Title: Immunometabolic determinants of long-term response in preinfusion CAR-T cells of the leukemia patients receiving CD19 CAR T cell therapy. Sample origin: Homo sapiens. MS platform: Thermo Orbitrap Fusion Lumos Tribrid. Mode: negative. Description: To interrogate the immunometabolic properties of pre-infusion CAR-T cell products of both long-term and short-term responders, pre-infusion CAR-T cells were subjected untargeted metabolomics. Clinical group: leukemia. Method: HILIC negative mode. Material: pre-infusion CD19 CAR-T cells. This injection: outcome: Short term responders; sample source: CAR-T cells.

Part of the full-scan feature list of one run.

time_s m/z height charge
568 140.0118 2.0e5 -
568 91.0302 1.3e5 -
568 131.0350 7.8e4 -
568 202.0548 5.2e4 -
568 286.9450 3.6e4 -
568 73.0295 2.0e5 -
568 115.0401 2.0e5 -
568 124.1220 2.0e5 -
568 298.8772 2.4e4 -
569 298.9315 8.9e4 -
571 131.0350 7.6e4 -
571 604.0702 3.4e4 -
572 88.0041 2.2e5 -
572 257.0280 2.5e4 -
572 202.0900 2.4e5 -
572 121.0296 1.7e5 -
572 96.9729 8.5e4 -
572 96.9740 3.9e4 -
573 202.0460 5.1e4 -
573 318.5119 4.9e4 -
573 233.9242 3.9e4 -
573 96.9760 4.9e4 -
574 238.9104 5.6e4 -
574 376.8545 2.9e4 -
574 488.7834 2.5e4 -
574 200.9549 2.5e4 -
574 260.8923 2.6e4 -
575 256.9611 5.9e4 -
575 425.0809 3.0e4 -
575 194.9382 2.6e4 -
575 124.1220 1.9e5 1
575 358.8694 3.9e4 -
576 368.8246 4.7e4 -
576 371.0830 4.4e4 -
577 202.0899 2.1e5 -
577 579.0272 3.5e4 -
577 310.9021 3.5e4 -
578 334.8730 5.4e4 -
578 282.9577 3.4e4 -
579 232.9247 2.7e5 -
579 140.0118 1.4e5 -
579 260.9756 7.2e4 -
579 330.8695 5.9e4 -
579 201.6829 4.6e4 -
579 338.8988 3.3e4 -
579 270.8476 3.2e4 -
579 314.9276 3.2e4 -
580 121.0296 1.7e5 -
580 96.9760 4.2e4 -
580 94.9806 1.4e5 -
581 128.0354 2.0e5 1
581 119.0170 1.9e5 -
581 114.0197 1.2e5 -
581 234.9214 3.1e4 -
581 115.0401 1.8e5 1
581 129.0558 1.6e5 -
581 95.0251 1.4e5 -
581 412.8702 3.3e4 -
581 123.9021 2.6e4 -
582 101.0244 1.4e5 -
582 91.0302 1.4e5 -
582 434.8517 3.9e4 -
582 88.0040 2.1e5 -
582 365.0314 3.3e4 -
583 298.9190 8.0e4 -
583 396.8958 2.9e4 -
584 121.0295 1.8e5 -
584 210.9311 3.5e4 -
584 320.9011 3.2e4 -
584 91.0302 1.5e5 -
584 154.9474 1.3e5 -
584 196.9947 1.0e5 -
584 231.9784 9.2e4 -
584 202.0549 8.8e4 -
584 202.4736 7.9e4 -
584 261.9645 5.1e4 -
584 173.9576 4.9e4 -
584 314.9153 4.0e4 -
584 89.8136 3.9e4 -
584 336.9502 3.7e4 -
584 336.8750 3.0e4 -
584 278.9335 3.0e4 -
584 130.9573 3.0e4 -
585 178.9602 2.7e5 1
585 258.9263 9.3e4 1
585 174.9545 4.1e4 -
585 255.9487 4.1e4 -
585 292.9039 3.3e4 -
586 78.9612 3.3e4 -
586 322.9695 3.0e4 -
586 345.0348 2.8e4 -
586 178.2924 2.8e4 -
587 320.9718 9.5e4 -
587 260.9630 2.7e5 -
587 283.0284 2.1e5 -
587 254.9484 1.8e5 -
587 116.0254 1.7e5 -
587 379.0038 1.1e5 1
587 343.0371 8.5e4 1
587 236.9922 8.2e4 -
587 220.9707 6.9e4 -
587 187.0100 6.3e4 -
587 280.9083 5.9e4 -
587 203.0290 5.8e4 -
587 262.9605 4.4e4 -
587 359.0148 4.4e4 -
587 180.9577 4.1e4 -
587 358.9276 3.8e4 -
587 380.9094 3.0e4 -
587 176.9809 2.6e4 -
588 88.0040 2.2e5 -
588 276.9370 1.7e5 1
588 95.0251 1.4e5 -
588 208.9343 7.8e4 -
588 256.9373 3.1e4 -
588 124.1219 1.8e5 1
588 101.0244 1.3e5 -
588 202.1158 3.4e4 -
588 296.8825 2.7e4 -
589 129.0557 1.6e5 -
589 201.6847 7.5e4 -
589 314.8931 6.8e4 -
589 278.9857 4.6e4 -
589 402.9749 4.3e4 1
589 321.9730 3.1e4 -
589 202.0470 4.9e4 -
589 256.9457 3.2e4 -
590 204.0259 3.5e4 -
590 159.0150 3.0e4 -
591 115.0401 1.9e5 -
591 128.0353 1.6e5 -
591 202.0610 1.6e5 -
591 202.0996 9.8e4 -
591 184.0102 5.6e4 -
591 303.0222 2.6e4 -
591 320.9838 2.5e4 -
591 85.0043 2.3e5 -
591 121.0295 1.7e5 -
591 284.0302 3.7e4 -
592 342.9662 6.0e4 -
592 410.9540 3.7e4 -
592 352.9218 3.4e4 -
592 285.0259 3.3e4 -
592 129.0557 1.4e5 -
592 94.9806 1.3e5 -
593 91.0302 1.4e5 -
593 202.1087 3.4e4 -
594 103.0037 6.4e4 -
594 199.0104 4.8e4 -
594 112.9992 2.5e5 -
594 133.0143 2.2e5 -
594 175.0248 1.7e5 -
594 95.0251 1.4e5 -
594 118.0228 5.6e4 -
594 202.0524 4.6e4 -
594 156.9983 4.2e4 -
594 215.0044 4.1e4 -
594 257.0279 3.5e4 -
594 350.9326 3.4e4 -
594 189.0403 3.4e4 -
594 257.0153 3.2e4 -
595 115.0401 1.7e5 -
596 128.0353 1.6e5 -
598 112.9993 2.6e5 -
598 91.0301 1.3e5 -
598 124.1219 1.8e5 -
598 202.4753 6.0e4 -
599 115.0401 1.8e5 -
599 95.0251 1.5e5 -
600 73.0295 2.3e5 -
600 88.0040 2.1e5 -
600 175.0248 8.2e4 -
600 236.9784 2.5e4 -
600 202.0612 1.3e5 -
601 202.0900 2.5e5 -
601 121.0295 1.7e5 -
601 91.0302 1.5e5 -
601 202.4733 4.6e4 -
602 124.1219 1.8e5 -
602 128.0353 1.6e5 -
602 202.1087 3.9e4 -
603 202.0898 1.7e5 -
603 132.8678 2.7e4 -
603 129.0558 1.4e5 -
605 202.4764 3.8e4 -
606 121.0296 1.6e5 -
606 201.6856 5.2e4 -
606 115.0401 1.8e5 -
606 109.0408 1.1e5 -
609 112.9993 2.6e5 -
609 121.0295 1.7e5 -
609 202.0995 6.6e4 -
611 88.0040 2.1e5 -
611 91.0302 1.5e5 -
611 368.8246 3.1e4 -
611 202.0549 5.6e4 -
612 128.0354 1.6e5 -
612 78.9611 3.0e4 -
613 202.0581 7.7e4 -
614 106.0411 1.5e5 -
614 202.0472 3.4e4 -
614 112.9993 2.6e5 -
614 88.0040 2.2e5 -
614 202.1057 3.0e4 -
616 202.4761 3.2e4 -
619 109.0408 1.3e5 -
620 91.0302 1.6e5 -
620 85.0043 2.0e5 -
620 115.0400 1.7e5 -
621 88.0040 2.2e5 -
621 202.0900 2.1e5 -
621 236.9712 1.4e5 -
621 308.8870 5.8e4 -
621 202.1022 4.6e4 -
621 230.9599 2.5e4 -
623 115.0401 1.6e5 -
623 208.9208 7.7e4 -
623 286.8982 3.8e4 -
624 106.0411 1.7e5 -
624 202.0558 5.4e4 -
627 88.0040 2.1e5 -
627 202.0477 3.6e4 -
629 202.0519 3.4e4 -
630 112.9993 2.5e5 -
630 121.0295 1.7e5 -
630 96.9723 4.3e4 -
631 91.0302 1.7e5 -
631 226.9318 2.5e4 -
632 106.0411 1.7e5 1
632 122.0360 2.8e4 -
632 267.9341 2.8e4 -
633 88.0040 2.1e5 -
634 291.9887 8.5e4 -
634 188.9494 3.3e4 -
634 266.9467 2.8e4 -
634 115.0400 1.8e5 -
634 109.0408 1.5e5 -
634 247.9562 5.7e4 -
635 128.0354 1.6e5 -
636 85.0043 2.2e5 -
636 91.0302 1.7e5 -
636 269.9425 2.8e4 -
637 249.9781 4.2e4 -
638 88.0040 2.3e5 -
638 240.9696 5.5e4 -
638 202.8094 2.5e4 -
638 78.9611 2.7e4 -
639 115.0400 1.8e5 -
640 124.1219 1.5e5 -
640 202.4742 3.8e4 -
640 242.9664 3.0e4 -
640 121.0295 1.8e5 -
640 91.0302 1.4e5 -
641 202.0612 1.1e5 -
641 202.0473 4.3e4 -
641 201.6820 4.0e4 -
641 124.1219 1.7e5 -
642 136.0516 2.6e4 -
643 240.8707 3.4e4 -
644 96.9739 2.8e4 -
644 292.9134 1.3e5 -
644 223.0199 3.6e4 -
645 201.6851 4.3e4 -
646 91.0302 1.4e5 -
646 352.8510 2.8e4 -
646 96.9736 2.8e4 -
647 273.9786 2.7e4 -
647 201.3521 2.6e4 -
648 128.0353 1.6e5 -
648 202.0900 1.4e5 -
649 121.0295 1.8e5 -
650 88.0040 2.4e5 -
650 85.0043 2.0e5 -
650 270.8476 3.1e4 -
650 238.9018 3.0e4 -
652 96.9759 3.5e4 -
652 202.4756 3.1e4 -
652 238.8699 2.6e4 -
653 124.1219 1.8e5 -
653 128.0353 1.6e5 -
653 202.4722 2.6e4 -
655 115.0401 1.9e5 -
656 88.0040 2.4e5 -
657 96.9759 3.5e4 -
657 202.0298 3.6e4 -
658 116.0353 1.3e5 -
658 88.0040 2.7e5 -
659 87.0088 1.8e5 -
659 202.0484 2.4e4 -
659 114.0197 1.4e5 -
661 124.0404 1.6e5 -
663 87.0088 1.9e5 -
663 124.0405 1.6e5 -
664 88.0041 2.4e5 -
664 128.0354 1.8e5 -
664 96.9761 3.6e4 -
665 124.1220 1.8e5 -
665 124.0404 1.7e5 -
668 122.0248 1.4e5 -
668 99.0200 5.1e4 -
668 72.0091 2.6e4 -
669 116.0353 1.4e5 -
669 202.4726 3.3e4 -
670 135.0506 9.4e4 -
672 128.0354 1.8e5 -
672 167.0462 2.5e4 -
673 124.0404 1.8e5 -
673 106.0411 1.8e5 -
673 136.0516 2.7e4 -
674 220.9959 3.8e4 -
674 165.0669 3.1e4 -
674 245.9436 2.7e4 -
675 202.0578 7.3e4 -
675 139.0513 3.7e4 -
676 118.0411 3.1e4 -
676 85.0043 2.0e5 -
676 215.9599 6.7e4 -
676 126.0309 3.1e4 -
677 236.9483 3.6e4 -
677 124.0516 3.2e4 -
678 151.0514 4.5e4 -
678 96.9759 2.9e4 -
678 100.0040 1.6e5 -
678 201.6822 2.8e4 -
679 230.9800 1.1e5 -
679 114.0197 1.7e5 -
679 159.0776 3.1e4 -
679 134.0523 2.7e4 -
680 125.0357 5.6e4 -
680 122.0248 1.4e5 -
680 202.0898 1.2e5 -
680 174.9925 3.0e4 -
681 202.0571 4.8e4 -
681 254.9589 1.3e5 -
681 374.9922 4.4e4 -
681 75.0100 2.5e4 -
682 169.0618 2.9e4 -
684 202.0580 6.5e4 -
685 202.9870 3.7e4 -
686 390.9648 7.5e4 1
686 128.0354 1.8e5 -
687 140.0353 4.9e4 -
687 188.9858 2.9e4 -
687 96.9757 2.8e4 -
687 88.0040 2.7e5 -
687 110.0360 3.4e4 -
687 90.0278 3.4e4 -
688 127.0513 3.7e4 -
688 101.0356 2.9e4 -
688 170.0459 2.6e4 -
688 109.0408 1.7e5 -
688 100.0041 1.6e5 -
688 134.0361 3.2e4 -
688 157.0619 2.8e4 -
689 87.0088 2.2e5 -
689 85.0044 2.0e5 -
689 91.0302 1.9e5 -
689 98.0247 1.9e5 1
689 122.0248 1.6e5 1
689 202.0891 1.2e5 -
689 299.0062 1.1e5 -
689 218.0063 1.0e5 -
689 123.0219 6.0e4 -
689 368.8995 4.4e4 -
689 235.9736 2.5e4 -
690 88.0040 2.7e5 -
690 110.0248 9.7e4 -
690 123.0564 4.9e4 -
690 86.0247 4.4e4 -
690 83.0251 1.5e5 -
690 120.0568 3.9e4 -
691 94.0298 1.1e5 -
691 95.0251 2.4e5 -
691 87.0200 4.3e4 -
691 202.0457 2.6e4 -
692 202.0899 1.7e5 -
692 134.0520 2.6e4 -
692 170.8332 8.5e4 -
693 202.0607 8.0e4 -
693 218.9597 3.9e4 -
693 276.9406 8.1e4 -
693 382.8826 2.7e4 -
694 208.9307 5.5e4 -
694 202.0546 3.7e4 -
694 202.0485 3.5e4 -
695 314.9786 9.9e4 -
695 147.0200 3.1e4 -
695 396.9815 2.7e4 -
695 202.1058 2.5e4 -
696 374.9164 4.4e4 -
697 115.0401 2.5e5 -
697 381.0093 2.5e4 -
697 124.1220 1.6e5 -
698 202.0899 1.3e5 -
698 416.0223 2.7e4 -
698 96.9762 3.8e4 -
698 244.8977 2.8e4 -
699 88.0040 2.3e5 -
699 202.0611 9.6e4 -
699 201.6853 3.7e4 -
